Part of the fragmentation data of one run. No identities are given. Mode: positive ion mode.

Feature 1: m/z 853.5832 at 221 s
strong (>30%): 609.3967 439.2841 853.5845 338.2323 538.3601 520.3475 722.4888 211.1554 237.1387 850.4818 239.1528
medium (5-30%): 610.4023 98.0521 850.4044 851.3756 851.4249 723.4861 851.4930 521.3488 440.2873 539.3617 421.2718 851.3028 611.4075 211.1191 851.5570 339.2336 850.2993

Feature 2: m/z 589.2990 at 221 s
strong (>30%): 589.2985
medium (5-30%): 217.1085 245.1060 587.2563 586.2711 586.2372 86.0496 287.0951 587.3380 120.0417 587.3137 195.0612
weak (<5%): 358.2033 229.1319 196.0687 168.0714 195.1596 477.2599 70.0135 163.0060 276.1105 259.0869 329.1601 137.0228 191.0417 258.0900 288.1107 183.1210

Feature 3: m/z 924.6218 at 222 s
strong (>30%): 924.6201 310.1967 680.4388 510.3241 793.5239 492.3151 409.2720
medium (5-30%): 609.3978 591.3845 681.4384 393.2403 581.3680 794.5269 197.1015 411.2513 922.4969 211.1186 377.1691 439.3201 493.3150 511.3305 381.2741 921.4791 371.2166 592.3898 610.4036 272.1420 326.2317

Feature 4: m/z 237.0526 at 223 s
strong (>30%): 155.0006
medium (5-30%): 112.9829 127.0005 150.0452 206.0809 235.0731 98.9319 156.0029 235.1245 176.0777 172.0454 205.0717
weak (<5%): 177.0195 190.0972 122.0222 151.0468 193.0523

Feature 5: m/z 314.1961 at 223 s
strong (>30%): 145.0297 163.0434
medium (5-30%): 135.0430 314.1972 146.0333 312.1108 312.1422 202.0611 95.9996 117.0296
weak (<5%): 164.0460 295.1529 105.0267 147.0470 254.0618 174.0600 149.0264

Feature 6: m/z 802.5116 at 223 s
strong (>30%): 802.5131
medium (5-30%): 211.1188 800.3686 393.2409 800.4374 799.3553 263.1583 183.1201 799.3966 799.3018 86.0491 184.0793 120.0405 110.0282 291.1523 630.4247 310.1960 163.0095
weak (<5%): 136.0413 309.2049 631.4274 342.2293 156.0441 207.0845 188.0423 217.1081 80.9838 173.0618

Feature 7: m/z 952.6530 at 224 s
strong (>30%): 952.6528 708.4694 821.5562 637.4295 437.3073 538.3563 100.0680
medium (5-30%): 619.4183 709.4739 822.5574 338.2315 638.4305 539.3622 620.4214 710.4720 950.4143 949.5313 310.1963 950.4847 438.3084 520.3466 86.0494 949.4542 949.4066 492.3132 823.5633 339.2376 581.3656

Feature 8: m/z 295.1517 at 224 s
strong (>30%): 145.0294
medium (5-30%): 135.0428 252.0785 293.1089 163.0435 117.0304 201.0616 250.0642 148.0410 183.0506 266.0667 146.0328 226.0618 188.0429 80.9844 186.0275 185.0698 253.0898 164.1104 159.0440 177.0441 267.1525 115.0121 136.0387 160.0432 267.1280 171.0563 239.0728

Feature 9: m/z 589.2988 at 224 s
strong (>30%): 589.2988
medium (5-30%): 245.1083 587.2415 226.0974 217.1080 586.2422 195.0611 223.1184 587.3326 358.1996 586.3271 491.2812 86.0475 120.0399 80.9842 110.0288
weak (<5%): 587.3762 287.0903 195.0852 136.0377 249.1044 237.0627 569.2297 568.2334 196.0732 570.2138 188.0426 235.0908

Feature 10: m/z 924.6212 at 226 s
strong (>30%): 924.6222 680.4381 310.1976
medium (5-30%): 510.3249 609.3963 377.1721 326.2290 492.3150 409.2731 681.4385 439.3218 591.3865 793.5246 794.5278 197.1006 211.1188 393.2398 922.4660 581.3637 610.4053 411.2466 552.4089 581.3987 381.2769 86.0480 921.4989 511.3268 311.2026

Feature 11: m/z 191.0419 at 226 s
strong (>30%): 191.0429 138.0294 145.0419
medium (5-30%): 115.0139 91.0083 146.0512 189.0713 147.0607 147.0330 162.0579 146.0246 130.0276 105.0269 133.0336 118.0246 149.0247 117.0309 133.0130 144.0449 110.0266 132.0417 143.0352 174.0628 95.0041 161.0466 148.0387 119.0390 159.0578

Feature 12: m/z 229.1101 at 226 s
strong (>30%): 182.0667 105.0268 125.0324 210.0663 184.0465 229.1117
medium (5-30%): 172.0470 227.0988 147.0215 186.0630 161.0372 200.0811 183.0699 160.0437 103.0112 202.0583 227.0601 110.0061 212.0763 211.0671 213.0736 167.0401 212.0471 132.0071 187.0693 144.0476 174.0589 145.0307

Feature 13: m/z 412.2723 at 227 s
strong (>30%): 154.0889 182.0881 410.1884 70.0130
medium (5-30%): 410.2217 410.2592 410.1531 412.2782 188.0423 155.0923 151.0421 86.0492 392.1364 80.9842 195.0631 137.0241 110.0175 120.0405 276.1184 394.1519 95.0035 253.0682 392.1721 254.0983 167.0874 192.0707 292.0823 203.0595

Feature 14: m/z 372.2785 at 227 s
strong (>30%): 372.2795
medium (5-30%): 370.1537 230.1060 216.0762
weak (<5%): 370.1913 244.0750 137.0234 163.0148 325.1341 182.0869 188.0412 164.0743 80.9839 120.0412 352.1107 151.0426 162.0302 324.1477 167.0407 296.1140 159.0824 72.0306 257.1063 178.0920 105.0290 192.0744 353.1339 357.1667

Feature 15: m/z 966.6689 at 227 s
strong (>30%): 114.0869 966.6724 722.4823
medium (5-30%): 835.5697 964.5344 963.4973 723.4855 964.4636 651.4417 964.4433 115.0906 451.3175 163.0065 552.3766 633.4327 836.5765 86.0500 963.3931 452.3235 964.3410 228.1496 963.3403 352.2453 652.4531
weak (<5%): 472.2818 136.0360 724.4858 227.0773

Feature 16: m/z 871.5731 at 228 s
strong (>30%): 439.3208 326.2298 320.1458 552.4103 213.1348
medium (5-30%): 440.3256 340.2457 327.2336 433.2361 411.3261 553.4139 227.1521 453.3364 871.5711 524.4147 86.0489 390.1562 869.3682 869.4120 321.1500 869.5221 185.1370 868.3840 281.2059 868.4803 120.0400 199.1538 319.1611

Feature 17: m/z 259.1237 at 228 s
strong (>30%): 149.0721 163.0913 243.0914 229.0730 259.1233 244.0991 135.0547 201.0762
medium (5-30%): 257.1090 122.0436 160.0423 257.0694 147.0554 215.0737 98.9308 121.0369 116.9469 214.0571 239.1337 241.0761 145.0390 80.9852 172.0799 148.0622 230.1408 242.0850 202.0623 215.0962

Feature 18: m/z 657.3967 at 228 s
strong (>30%): 228.1476 183.1208 283.1477 120.0419 655.2711
medium (5-30%): 654.3410 211.1174 654.2853 70.0123 245.1062 163.0082 655.3679 217.1103 281.1303 654.2418 86.0498 286.1767 195.0585 110.0296 136.0389 227.0927 284.1480 151.0415 472.2828 152.0377 314.1777 116.0333 430.2247

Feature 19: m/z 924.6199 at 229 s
strong (>30%): 924.6187 310.1990 680.4371 921.5004 922.4643
medium (5-30%): 510.3233 921.3916 793.5192 922.0184 609.3981 681.4417 86.0491 492.3124 211.1209 377.1741 120.0423 409.2711 439.3193 163.0053 794.5323 393.2418 411.2463 591.3820 136.0382 326.2313 332.1818 197.1012 381.2742

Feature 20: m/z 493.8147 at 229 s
strong (>30%): 86.0492 492.2006 491.2129 233.1045 180.0734 128.1060 245.1647 132.0643
medium (5-30%): 474.1837 195.0606 80.9837 250.0959 152.0742 151.0416 293.1653 471.2882 110.0286 251.1168 477.2039 344.2195 451.1850 263.1197 157.1008 474.2312 450.1796 449.1964 362.1318 364.2462

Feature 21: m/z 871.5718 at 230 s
strong (>30%): 439.3211 326.2298 320.1458 552.4102 213.1346
medium (5-30%): 440.3236 340.2473 227.1530 411.3256 327.2325 433.2372 553.4151 453.3395 871.5699 524.4141 321.1508 86.0495 185.1364 281.2050 199.1549 214.1367 155.0492 868.4048
weak (<5%): 341.2487 869.4331 868.4818 869.3532 412.3264

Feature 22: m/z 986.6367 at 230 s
strong (>30%): 986.6385
medium (5-30%): 442.2857 555.3746 668.4623
weak (<5%): 984.5236 984.4716 983.5580 983.4727 320.1465 140.1064 329.1947 984.3833 138.0914 983.3476 983.4166 136.0399 443.2897 120.0404 572.3028 245.0997 556.3844 293.1706 263.1187 414.2913 392.2533 211.1185 493.3021 475.3019

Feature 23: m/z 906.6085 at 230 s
strong (>30%): 492.3143 906.6092 393.2410 591.3870 310.1972 661.3936 491.2837 662.4197 493.3163
medium (5-30%): 409.2733 572.3441 590.3543 390.2300 211.1192 775.5102 291.1557 150.0571 592.3852 774.4783 473.2701 311.2023 263.1556 86.0489 904.5054 292.1842 381.2764 563.3820 904.4483

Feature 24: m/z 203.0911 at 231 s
strong (>30%): 159.0593 121.0365 203.0917 160.0653 145.0417
medium (5-30%): 146.0497 161.0751 159.0350 161.0483 117.0157 132.0434 176.0763 135.0547 158.0610 130.0289 189.0488 184.0467 144.0453 133.0368 131.0345 118.0224 91.0076 147.0577 174.0619 147.0337 160.0440 134.0239 186.0626

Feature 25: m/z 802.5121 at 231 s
strong (>30%): 802.5123
medium (5-30%): 799.3785 86.0497 263.1560 800.4418 800.3669 800.3159 211.1194 342.2274 183.1180 229.1323 120.0410 173.0611 800.5238 195.0604
weak (<5%): 163.0066 282.1642 630.4213 197.1069 393.2414 136.0402 293.1687 602.4280 309.1995 631.4238 245.1080 291.1587 228.1476

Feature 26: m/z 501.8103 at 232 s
strong (>30%): 86.0493 500.1975 245.1651 500.2320 132.0643
medium (5-30%): 499.2226 152.0721 180.0741 157.1003 499.1747 293.1687 195.0598 390.2285 277.1389 499.2689 487.2870 120.0408 489.3001 310.1959 72.0293 393.2393 80.9854 197.1038 185.0989 183.1213 459.2931

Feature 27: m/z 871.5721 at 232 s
strong (>30%): 439.3208 326.2292 320.1459 552.4114
medium (5-30%): 213.1333 440.3238 411.3281 327.2348 553.4102 470.2781 868.4438 340.2443 227.1519 869.4361 871.5742 433.2394 453.3378 868.4905 869.3912 524.4162 357.1931 321.1491 868.3794 583.3676 869.3549 155.0463 86.0485 136.0391

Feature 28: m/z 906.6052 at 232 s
strong (>30%): 906.6093 492.3149 661.3943 310.1975 292.1843 591.3845
medium (5-30%): 393.2401 491.2801 390.2285 662.4173 590.3556 291.1526 150.0572 572.3422 493.3152 904.5018 592.3884 775.5151 409.2733 774.4803 473.2743 211.1181 183.1191 663.4341 197.1006 904.4127 903.4373 563.3844

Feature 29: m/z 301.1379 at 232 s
strong (>30%): 153.0684
medium (5-30%): 301.1375 105.0271 229.1463 257.1451 138.0432 111.0501 299.1273 103.0108 134.0233 150.0207 284.1090 137.0332 192.0743 255.1284 190.0563 254.0989 254.0612 154.0715 256.1079 241.0802 83.0103
weak (<5%): 107.0067 174.0606 199.0599 175.0586 184.0492 146.0652

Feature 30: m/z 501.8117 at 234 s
strong (>30%): 86.0490 500.2064 499.2200 392.2038 245.1645 132.0628 195.0619
medium (5-30%): 152.0735 180.0731 168.0698 239.1174 120.0422 157.1012 489.2998 279.1115 185.0999 390.2291 183.1185 80.9842 486.1843 72.0295 310.1945 163.0090 211.1202 202.0633 136.0394 254.0985 277.1358

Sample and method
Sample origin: Pseudomonas fluorescens
MS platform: impact HD
Time: day 2
Material: ground coffee culture extract
Extract: 50% methanol in water
Project: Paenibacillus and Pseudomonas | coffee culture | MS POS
